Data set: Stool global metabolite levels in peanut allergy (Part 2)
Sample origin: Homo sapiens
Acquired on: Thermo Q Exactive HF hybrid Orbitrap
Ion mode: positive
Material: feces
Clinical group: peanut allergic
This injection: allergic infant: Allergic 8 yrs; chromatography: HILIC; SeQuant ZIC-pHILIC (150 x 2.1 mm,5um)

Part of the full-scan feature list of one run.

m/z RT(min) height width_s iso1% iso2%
241.1180 5.35 2.1e5 39 - -
274.1298 5.35 1.9e5 17 - -
247.1300 5.35 1.8e5 60 - -
288.1426 5.35 1.6e5 50 - -
204.1434 5.35 1.5e5 13 - -
251.1016 5.35 1.3e5 30 - -
200.1112 5.35 1.3e5 36 - -
271.1276 5.35 1.3e5 30 - -
159.0769 5.35 1.2e5 18 - -
306.1185 5.35 1.2e5 26 - -
470.2315 5.35 1.1e5 24 - -
283.1092 5.35 1.1e5 32 - -
263.1039 5.37 3.9e5 21 - -
134.0816 5.37 3.5e5 21 - -
174.1492 5.37 3.2e5 22 - -
246.1341 5.37 2.5e5 60 - -
231.1051 5.37 2.4e5 23 - -
189.0696 5.37 2.2e5 26 - -
300.1427 5.37 1.7e5 49 - -
248.1141 5.37 1.7e5 33 - -
124.3684 5.37 1.5e5 9 - -
181.0723 5.37 1.4e5 17 - -
140.0824 5.37 1.3e5 12 - -
119.0607 5.37 1.2e5 8 - -
243.1169 5.37 1.1e5 23 - -
364.2713 5.40 3.1e5 22 27 -
369.2272 5.40 2.4e5 15 - -
211.1081 5.40 2.2e5 18 - -
123.7117 5.40 1.8e5 12 - -
124.0535 5.40 1.6e5 21 - -
123.9903 5.40 1.2e5 24 - -
194.1180 5.40 1.1e5 48 - -
239.1382 5.42 1.5e5 17 - -
260.1481 5.42 1.5e5 34 - -
200.1287 5.42 1.3e5 29 - -
224.1039 5.42 1.1e5 13 - -
130.0866 5.44 4.0e5 25 - -
364.2678 5.44 3.4e5 15 - -
216.1234 5.44 3.1e5 33 - -
209.0924 5.44 1.5e5 30 - -
124.3687 5.44 1.4e5 18 - -
206.0928 5.44 1.4e5 10 - -
280.1193 5.44 1.2e5 32 - -
125.0369 5.46 3.6e5 24 - -
369.2233 5.46 2.8e5 14 - -
160.1336 5.46 2.5e5 21 - -
347.2413 5.46 1.8e5 18 - -
226.0721 5.46 1.6e5 21 - -
273.1457 5.46 1.5e5 28 - -
243.1330 5.46 1.4e5 21 - -
289.0931 5.46 1.4e5 30 - -
347.2448 5.46 1.4e5 20 - -
205.1262 5.46 1.4e5 35 - -
174.1495 5.46 1.3e5 10 - -
221.0956 5.46 1.1e5 27 - -
165.0663 5.48 4.9e5 25 - -
289.0907 5.48 2.0e5 19 - -
123.9895 5.48 1.6e5 20 - -
241.1194 5.48 1.5e5 32 - -
222.1339 5.48 1.4e5 12 - -
470.2269 5.48 1.3e5 31 - -
253.1172 5.48 1.3e5 66 - -
260.1507 5.48 1.2e5 26 - -
314.1230 5.48 1.2e5 38 - -
217.1075 5.48 1.1e5 37 - -
95.0608 5.48 1.1e5 9 - -
237.0872 5.50 3.6e5 17 - -
238.1070 5.50 3.4e5 36 - -
472.2476 5.50 2.9e5 26 - -
472.2426 5.50 2.8e5 26 - -
132.1023 5.50 2.3e5 32 - -
241.0890 5.50 1.6e5 23 - -
102.0555 5.50 1.5e5 23 - -
183.0770 5.50 1.5e5 17 - -
119.0608 5.50 1.5e5 13 - -
271.1299 5.50 1.4e5 50 - -
277.1103 5.50 1.3e5 24 - -
234.0964 5.50 1.1e5 40 - -
246.0961 5.50 1.1e5 18 - -
232.1172 5.52 3.2e5 17 - -
241.0910 5.52 2.2e5 21 - -
230.1390 5.52 1.4e5 20 - -
195.1231 5.52 1.3e5 24 - -
146.9807 5.54 2.5e5 27 - -
193.0687 5.54 1.7e5 21 - -
211.1192 5.54 1.4e5 19 - -
113.0602 5.54 1.4e5 19 - -
245.1005 5.54 1.3e5 48 - -
195.0768 5.54 1.1e5 13 - -
146.0606 5.56 3.9e5 17 - -
216.1236 5.56 2.6e5 23 - -
202.1807 5.56 1.9e5 12 - -
193.0695 5.56 1.8e5 21 - -
286.1300 5.56 1.3e5 39 - -
222.1345 5.56 1.3e5 16 - -
216.0870 5.59 4.6e5 28 - -
236.1838 5.59 4.6e5 78 - -
142.0867 5.59 3.8e5 31 - -
244.1171 5.59 3.5e5 60 - -
256.1191 5.59 3.2e5 39 - -
